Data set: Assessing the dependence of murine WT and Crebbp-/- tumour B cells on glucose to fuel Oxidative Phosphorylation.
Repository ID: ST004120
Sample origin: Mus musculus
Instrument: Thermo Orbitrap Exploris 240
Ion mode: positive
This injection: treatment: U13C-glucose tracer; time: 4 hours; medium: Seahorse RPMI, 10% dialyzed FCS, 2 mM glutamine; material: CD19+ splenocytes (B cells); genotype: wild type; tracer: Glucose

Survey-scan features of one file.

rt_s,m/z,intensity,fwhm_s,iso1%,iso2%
5,85.076,7.1e5,5,-,-
5,103.087,5.6e5,4,-,-
5,98.071,2.7e5,4,-,-
10,194.085,8.2e5,11,-,-
20,103.087,8.7e5,4,-,-
20,98.071,3.8e5,4,-,-
20,101.071,2.0e5,4,-,-
20,124.087,1.7e5,6,-,-
20,122.071,6.1e4,5,-,-
20,87.055,5.9e4,16,-,-
20,97.076,4.6e4,15,-,-
24,194.085,7.9e5,6,-,-
29,122.097,6.3e5,22,-,-
29,413.683,4.3e4,49,-,-
31,100.078,4.7e4,11,-,-
39,212.089,2.0e5,43,-,-
41,100.077,9.0e4,5,-,-
42,95.061,7.9e5,43,-,-
43,194.085,8.4e5,6,-,-
43,536.141,4.1e4,41,-,-
44,122.097,5.9e5,16,-,-
44,212.108,4.0e4,15,-,-
45,182.190,6.0e5,5,-,-
45,97.040,4.0e4,40,-,-
47,212.090,2.1e5,18,-,-
47,215.094,1.1e5,12,-,-
48,194.085,8.5e5,12,-,-
55,182.190,7.6e5,15,-,-
58,183.194,9.0e4,44,-,-
59,339.170,8.0e4,3,-,-
59,97.076,6.7e4,10,-,-
60,103.087,8.3e5,5,-,-
60,98.071,8.0e5,5,-,-
60,124.087,2.6e5,5,-,-
60,101.071,1.7e5,6,-,-
61,212.090,2.0e5,7,-,-
61,176.092,4.2e4,10,-,-
67,100.078,4.4e4,9,-,-
69,103.087,8.3e5,5,-,-
69,212.088,3.1e5,8,-,-
69,101.071,2.2e5,5,-,-
70,212.103,3.5e5,4,-,-
70,214.099,3.3e5,20,-,-
70,212.102,2.9e5,35,-,-
70,168.069,2.9e5,4,-,-
70,280.121,2.5e5,5,-,-
70,212.104,1.9e5,3,-,-
70,394.190,1.4e5,6,-,-
70,196.080,9.3e4,6,-,-
70,244.118,9.1e4,5,-,-
70,336.148,9.0e4,3,-,-
70,858.526,8.1e4,4,-,-
70,421.201,7.6e4,6,-,-
70,256.166,7.5e4,8,-,-
70,438.179,6.3e4,9,-,-
70,244.133,5.4e4,6,-,-
70,512.416,4.4e4,9,-,-
70,255.159,3.9e4,16,-,-
71,792.575,2.8e5,4,58,-
71,212.089,2.7e5,11,-,-
71,422.185,1.6e5,7,-,-
71,336.181,1.4e5,6,-,-
71,505.222,1.2e5,8,-,-
71,506.206,1.1e5,4,-,-
71,396.169,4.7e4,4,-,-
71,361.176,4.5e4,5,-,-
72,840.576,7.9e5,9,58,19
72,766.560,6.1e5,6,35,-
72,810.529,4.0e5,10,41,-
72,762.528,4.0e5,7,46,30
72,786.530,2.3e5,7,-,-
72,339.290,1.5e5,6,-,-
72,864.575,1.5e5,5,-,-
72,860.544,1.3e5,5,-,-
72,888.597,1.2e5,5,-,-
72,862.560,1.2e5,5,-,-
72,577.520,1.1e5,6,-,-
72,90.283,1.1e5,6,-,-
72,337.274,1.1e5,4,-,-
72,421.233,1.0e5,4,-,-
72,318.155,7.7e4,6,-,-
73,876.560,6.6e5,8,48,-
73,808.513,5.8e5,10,56,-
73,627.535,4.7e5,6,27,-
73,86.952,3.6e5,4,-,-
73,784.513,3.3e5,9,52,-
73,84.285,2.6e5,14,-,-
73,887.565,2.3e5,7,72,-
73,834.529,2.1e5,9,69,-
73,724.374,1.4e5,6,-,-
73,586.541,1.2e5,6,-,-
73,87.616,1.0e5,5,-,-
73,93.061,9.1e4,6,-,-
74,760.514,3.8e5,8,42,-
74,879.571,3.4e5,13,-,-
74,351.243,3.3e5,12,80,-
74,740.369,2.7e5,7,50,-
74,90.067,2.6e5,4,-,-
74,71.038,2.6e5,4,-,-
74,680.481,2.4e5,9,-,-
74,628.196,2.3e5,7,-,-
74,880.594,2.1e5,11,58,-
74,703.215,1.7e5,5,-,-
74,776.233,1.4e5,4,-,-
74,852.560,1.3e5,5,-,-
74,859.532,9.7e4,6,-,-
74,734.497,7.7e4,4,-,-
75,70.927,8.5e5,10,-,-
75,684.203,7.1e5,11,56,44
75,72.815,4.5e5,9,-,-
75,425.775,2.9e5,14,-,-
75,702.214,2.1e5,10,146,-
75,721.553,2.0e5,20,-,-
75,555.176,1.9e5,9,-,-
75,674.463,1.9e5,11,-,-
75,520.509,1.7e5,5,-,-
75,263.684,1.6e5,6,-,-
75,632.547,1.4e5,5,-,-
76,480.157,3.7e5,9,-,-
76,660.578,3.5e5,12,51,-
76,463.131,3.5e5,9,-,-
76,85.395,3.4e5,15,-,-
76,83.170,2.7e5,11,-,-
76,81.619,2.5e5,5,-,-
76,630.567,2.4e5,12,-,-
76,84.621,2.3e5,7,-,-
76,552.197,2.3e5,9,-,-
76,778.539,1.9e5,12,-,-
76,810.682,1.6e5,14,-,-
76,630.193,1.6e5,4,-,-
76,494.173,1.3e5,6,-,-
76,70.812,1.2e5,5,-,-
76,83.394,8.8e4,4,-,-
77,628.552,6.1e5,10,43,-
77,780.590,3.7e5,16,-,-
77,371.101,3.6e5,10,-,-
77,854.570,3.2e5,18,-,-
77,646.614,2.9e5,14,40,-
77,779.578,2.8e5,17,-,-
77,441.788,2.4e5,8,82,-
77,878.573,2.2e5,8,-,-
77,612.164,2.2e5,7,61,-
77,80.503,2.1e5,13,-,-
77,770.668,1.9e5,12,-,-
77,772.529,1.8e5,10,-,-
77,659.288,1.7e5,6,-,-
78,830.570,8.2e5,13,52,-
78,794.569,7.9e5,15,49,-
78,796.585,7.9e5,16,52,-
78,87.064,7.5e5,5,-,-
78,84.397,7.2e5,5,-,-
78,90.067,6.7e5,14,-,-
78,538.520,6.4e5,11,47,-
78,754.539,6.4e5,16,43,-
78,554.176,5.7e5,7,-,-
78,89.843,5.1e5,11,-,-
78,389.112,4.5e5,7,-,-
78,856.586,3.4e5,15,46,-
78,858.601,3.3e5,10,-,-
78,82.515,3.2e5,19,-,-
78,341.305,3.0e5,17,-,-
78,822.602,3.0e5,13,-,-
78,84.509,2.7e5,16,-,-
78,690.507,2.6e5,14,-,-
78,89.955,2.3e5,13,-,-
78,87.512,2.3e5,5,-,-
78,300.199,2.2e5,4,-,-
78,297.083,2.2e5,13,-,-
78,755.574,1.9e5,10,-,-
78,767.579,1.9e5,12,-,-
78,85.507,1.6e5,9,-,-
78,542.207,1.6e5,14,-,-
78,564.296,1.5e5,6,-,-
78,90.178,1.3e5,6,-,-
78,838.633,6.8e5,10,56,-
78,718.540,6.3e5,15,44,-
78,87.400,5.7e5,9,-,-
78,451.382,4.5e5,11,-,-
78,108.060,4.4e5,5,-,-
78,391.325,4.1e5,14,-,-
78,449.185,3.8e5,10,-,-
78,88.290,3.4e5,15,-,-
78,812.655,3.3e5,15,53,-
78,760.646,3.1e5,19,-,-
78,90.179,3.1e5,15,-,-
78,89.619,3.0e5,13,-,-
78,648.630,2.8e5,16,-,-
78,732.589,2.3e5,7,-,-
78,87.288,2.3e5,16,-,-
78,738.508,2.2e5,20,-,-
78,728.522,2.1e5,6,-,-
78,538.145,2.0e5,7,-,-
78,728.559,2.0e5,11,-,-
78,425.363,1.4e5,8,-,-
78,195.644,1.4e5,5,-,-
79,376.342,6.4e5,26,-,-
79,87.176,5.5e5,16,-,-
79,415.342,4.1e5,11,-,-
79,742.575,3.9e5,12,-,-
79,628.183,3.5e5,7,-,-
